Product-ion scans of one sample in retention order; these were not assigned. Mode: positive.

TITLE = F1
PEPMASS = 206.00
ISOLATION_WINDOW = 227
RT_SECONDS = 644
51.0234;11
53.0390;11
55.0546;22
59.0607;10
83.0932;9
87.0502;45
91.0596;21
95.0536;25
100.1156;100
141.0007;10
$$$$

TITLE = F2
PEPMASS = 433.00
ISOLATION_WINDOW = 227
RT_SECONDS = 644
55.0546;100
82.0727;13
83.0568;13
83.0932;29
100.1156;94
111.0442;16
182.1543;20
210.1492;34
227.1757;17
343.3070;15
$$$$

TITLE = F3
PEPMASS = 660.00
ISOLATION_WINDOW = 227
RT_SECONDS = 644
55.0546;11
83.0931;15
100.1156;100
111.0442;13
128.0707;12
139.0867;7
182.1542;50
209.1651;20
210.1491;33
566.4280;8
$$$$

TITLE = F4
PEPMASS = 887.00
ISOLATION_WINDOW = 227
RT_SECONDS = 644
89.0660;27
96.9253;27
100.1157;47
112.8959;59
114.8933;23
128.9538;20
164.9208;19
209.1653;66
210.1493;100
786.5368;23
$$$$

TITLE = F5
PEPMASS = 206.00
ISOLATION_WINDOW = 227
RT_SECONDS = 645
51.0234;12
53.0390;11
55.0546;21
59.0607;10
79.0591;11
83.0932;10
87.0501;48
91.0596;26
95.0536;28
100.1156;100
$$$$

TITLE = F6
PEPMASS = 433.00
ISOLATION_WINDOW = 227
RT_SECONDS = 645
55.0546;100
82.0727;12
83.0568;11
83.0932;29
100.1156;87
111.0442;14
182.1543;17
210.1492;28
227.1757;13
343.3072;12
$$$$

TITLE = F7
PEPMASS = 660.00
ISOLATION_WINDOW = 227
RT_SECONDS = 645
55.0546;11
83.0931;15
100.0793;7
100.1156;100
111.0442;13
128.0708;12
139.0868;7
182.1542;50
209.1651;19
210.1491;32
$$$$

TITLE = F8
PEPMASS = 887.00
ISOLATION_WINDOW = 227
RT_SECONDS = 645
89.0660;30
96.9253;30
100.1157;51
112.8960;67
114.8933;27
128.9538;24
164.9209;19
209.1653;67
210.1494;100
786.5372;29
$$$$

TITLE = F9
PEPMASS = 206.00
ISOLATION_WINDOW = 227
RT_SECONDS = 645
51.0234;12
53.0390;12
55.0546;23
59.0607;9
79.0592;13
87.0502;53
91.0596;25
95.0536;28
100.1156;100
141.0007;10
$$$$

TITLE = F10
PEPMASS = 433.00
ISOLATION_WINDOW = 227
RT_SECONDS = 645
55.0546;100
82.0727;12
83.0932;29
100.0792;11
100.1156;93
111.0442;14
182.1543;20
210.1492;32
227.1757;14
343.3072;16
$$$$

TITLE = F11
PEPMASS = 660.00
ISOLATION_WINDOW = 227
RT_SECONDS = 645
55.0546;12
83.0932;14
100.1156;100
101.1179;6
111.0442;13
128.0708;12
139.0868;7
182.1543;50
209.1652;20
210.1492;33
$$$$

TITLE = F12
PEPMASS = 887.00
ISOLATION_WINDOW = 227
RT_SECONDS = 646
89.0660;26
96.9253;27
100.1157;47
112.8960;56
114.8933;23
128.9538;26
164.9210;19
209.1653;65
210.1493;100
786.5376;28
$$$$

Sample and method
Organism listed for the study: Air samples (PM2.5)
Mass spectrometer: Q Exactive HF-X
Preparation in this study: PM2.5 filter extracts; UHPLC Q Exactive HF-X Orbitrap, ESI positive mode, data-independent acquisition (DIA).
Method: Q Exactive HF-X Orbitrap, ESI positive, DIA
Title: MCOH LC-Orbitrap HRMS ESI+ POC Dataset
